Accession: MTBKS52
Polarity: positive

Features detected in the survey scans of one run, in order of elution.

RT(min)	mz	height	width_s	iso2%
16.95	572.527	2.0e1	3	-
16.95	523.494	1.9e1	6	-
16.95	494.461	1.5e1	4	-
16.95	124.093	1.3e1	7	-
16.95	585.609	1.2e1	3	-
16.96	610.621	5.3e1	8	-
16.96	677.666	4.3e1	5	-
16.96	401.293	3.3e1	4	-
16.96	520.482	2.6e1	8	-
16.96	742.689	2.5e1	3	-
16.96	371.279	2.0e1	4	-
16.97	957.571	4.1e1	3	-
16.97	517.448	1.8e1	6	-
16.97	327.247	1.4e1	5	-
16.97	791.590	1.4e1	4	-
16.97	136.025	1.3e1	2	-
16.98	672.650	3.9e1	5	-
16.98	922.730	1.3e1	4	-
16.99	339.649	2.6e1	4	-
16.99	473.355	2.0e1	7	-
17.00	905.751	4.8e1	15	-
17.00	273.170	1.5e1	3	-
17.01	193.162	5.1e1	5	-
17.01	685.440	4.8e1	3	-
17.01	209.159	3.8e1	3	-
17.01	390.297	2.0e1	4	-
17.01	361.336	1.9e1	3	-
17.01	282.285	1.8e1	2	-
17.01	149.025	1.6e1	11	-
17.01	340.663	1.6e1	3	-
17.01	556.469	1.5e1	4	-
17.01	374.306	4.8e1	4	-
17.01	175.153	4.2e1	4	-
17.01	211.172	3.6e1	3	-
17.01	268.270	3.1e1	3	-
17.01	312.177	2.3e1	3	-
17.01	384.350	1.7e1	5	-
17.02	954.621	4.9e1	6	-
17.02	582.599	4.4e1	3	-
17.02	267.188	2.9e1	4	-
17.02	906.767	2.7e1	5	-
17.03	527.538	1.5e1	11	-
17.03	797.643	1.4e1	4	-
17.03	136.027	1.2e1	4	-
17.04	429.312	3.5e1	7	-
17.04	704.704	3.2e1	5	-
17.04	627.563	2.6e1	8	-
17.04	611.626	2.4e1	4	-
17.04	558.495	2.3e1	6	-
17.04	466.440	1.2e1	3	-
17.05	590.559	5.3e1	7	-
17.05	623.621	4.4e1	4	-
17.05	900.814	2.7e1	6	-
17.05	313.242	2.7e1	4	-
17.05	668.617	2.7e1	6	-
17.05	569.585	2.6e1	9	-
17.05	489.343	2.5e1	9	-
17.05	756.705	2.3e1	4	-
17.05	414.279	2.2e1	7	-
17.05	484.384	2.1e1	8	-
17.05	703.544	2.1e1	4	-
17.05	554.451	1.3e1	2	-
17.05	512.417	1.3e1	4	-
17.06	644.602	4.8e1	5	-
17.06	621.611	4.5e1	5	-
17.06	614.563	4.5e1	7	-
17.06	146.987	4.5e1	4	-
17.06	730.696	4.1e1	5	-
17.06	670.623	3.8e1	15	-
17.06	933.528	3.4e1	4	-
17.06	401.286	3.2e1	5	-
17.06	602.554	5.1e1	7	-
17.06	656.598	5.0e1	5	-
17.06	540.546	4.6e1	9	-
17.06	615.555	4.6e1	5	-
17.06	567.561	4.4e1	16	-
17.06	687.650	4.2e1	6	-
17.06	545.482	2.9e1	4	-
17.06	693.699	2.7e1	3	-
17.06	103.956	2.3e1	6	-
17.06	518.465	2.2e1	9	-
17.07	538.540	5.5e1	6	-
17.07	672.635	5.4e1	6	-
17.07	588.542	4.8e1	12	-
17.07	643.593	4.7e1	3	-
17.07	565.547	4.7e1	10	-
17.07	661.639	4.6e1	5	-
17.07	575.524	4.3e1	7	-
17.07	522.501	4.3e1	6	-
17.07	391.284	4.0e1	6	-
17.07	534.497	3.8e1	11	-
17.07	443.336	3.3e1	13	-
17.07	654.686	3.2e1	3	-
17.07	217.110	3.0e1	6	-
17.07	542.562	2.7e1	6	-
17.07	744.711	2.6e1	4	-
17.07	559.498	2.5e1	5	-
17.07	595.476	1.7e1	3	-
17.08	182.194	4.9e1	40	-
17.08	645.608	4.8e1	5	-
17.08	391.294	4.5e1	4	-
17.08	535.500	3.1e1	9	-
17.08	893.506	2.6e1	5	-
17.08	424.376	2.1e1	4	-
17.08	507.471	2.1e1	11	-
17.09	617.566	5.3e1	4	-
17.09	577.545	5.1e1	3	-
17.09	510.493	4.0e1	8	-
17.09	570.599	3.4e1	17	-
17.09	546.497	3.2e1	4	-
17.09	385.296	3.1e1	7	-
17.09	559.492	3.1e1	8	-
17.09	736.728	2.8e1	6	-
17.09	532.480	2.7e1	6	-
17.09	707.492	2.1e1	6	-
17.10	686.652	4.8e1	5	-
17.10	357.266	4.3e1	6	-
17.10	695.632	3.9e1	4	-
17.10	561.516	3.9e1	4	-
17.10	508.484	3.5e1	9	-
17.10	710.669	3.2e1	6	-
17.10	496.477	3.2e1	8	-
17.10	511.506	2.7e1	8	-
17.10	541.557	1.7e1	3	-
17.10	105.959	1.1e1	5	-
17.11	591.557	5.6e1	5	-
17.11	658.626	5.1e1	4	-
17.11	659.622	4.4e1	6	-
17.11	419.315	3.4e1	4	-
17.11	371.285	2.7e1	5	-
17.11	521.479	2.5e1	6	-
17.11	393.308	2.1e1	5	-
17.12	688.673	4.6e1	9	-
17.12	563.530	4.6e1	7	-
17.12	696.655	4.5e1	4	-
17.12	673.637	4.5e1	9	-
17.12	560.511	3.9e1	4	-
17.12	640.583	3.7e1	4	-
17.12	525.522	3.6e1	7	-
17.12	480.443	2.3e1	6	-
17.12	112.087	2.0e1	7	-
17.12	656.608	4.8e1	8	-
17.12	579.559	4.5e1	5	-
17.12	526.527	3.7e1	3	-
17.12	573.512	3.6e1	4	-
17.12	146.983	3.2e1	5	-
17.12	641.569	3.0e1	8	-
17.12	341.271	2.3e1	2	-
17.12	506.462	2.3e1	8	-
17.12	519.465	2.0e1	4	-
17.13	702.673	5.3e1	6	-
17.13	588.554	5.3e1	5	-
17.13	524.515	5.0e1	6	-
17.13	589.540	4.8e1	5	-
17.13	401.295	3.6e1	4	-
17.13	715.672	2.9e1	3	-
17.13	584.495	2.7e1	6	-
17.13	556.587	2.5e1	8	-
17.13	261.138	1.9e1	4	-
17.13	304.977	1.8e1	4	-
17.14	700.641	4.8e1	6	-
17.14	586.527	3.7e1	11	-
17.14	698.655	3.7e1	5	-
17.14	708.721	3.4e1	7	-
17.14	385.298	2.9e1	3	-
17.14	217.108	2.6e1	2	-
17.14	677.510	2.2e1	3	-
17.14	331.212	1.5e1	5	-
17.14	335.277	1.4e1	6	-
17.15	694.692	5.1e1	6	-
17.15	677.661	5.1e1	4	-
17.15	628.568	4.9e1	11	-
17.15	722.716	4.8e1	4	-
17.15	547.494	4.2e1	10	-
17.15	523.497	3.2e1	6	-
17.15	529.436	2.9e1	6	-
17.15	541.544	2.5e1	5	-
17.15	726.694	2.3e1	5	-
17.15	112.090	2.2e1	10	-
17.15	495.459	2.0e1	4	-
17.15	513.521	1.9e1	5	-
17.16	644.616	5.3e1	3	-
17.16	617.576	5.3e1	3	-
17.16	579.565	5.3e1	7	-
17.16	609.615	4.9e1	12	-
17.16	551.534	4.5e1	9	-
17.16	600.549	4.1e1	6	-
17.16	539.528	3.8e1	7	-
17.16	713.641	3.3e1	5	-
17.16	504.468	1.5e1	4	-
17.17	522.503	5.4e1	3	-
17.17	663.655	5.2e1	5	-
17.17	532.481	3.2e1	4	-
17.17	584.610	2.5e1	5	-
17.17	627.556	2.5e1	4	-
17.17	491.430	2.0e1	4	-
17.17	226.958	1.5e1	5	-
17.17	545.474	4.0e1	4	-
17.17	560.518	3.9e1	11	-
17.17	531.474	2.1e1	5	-
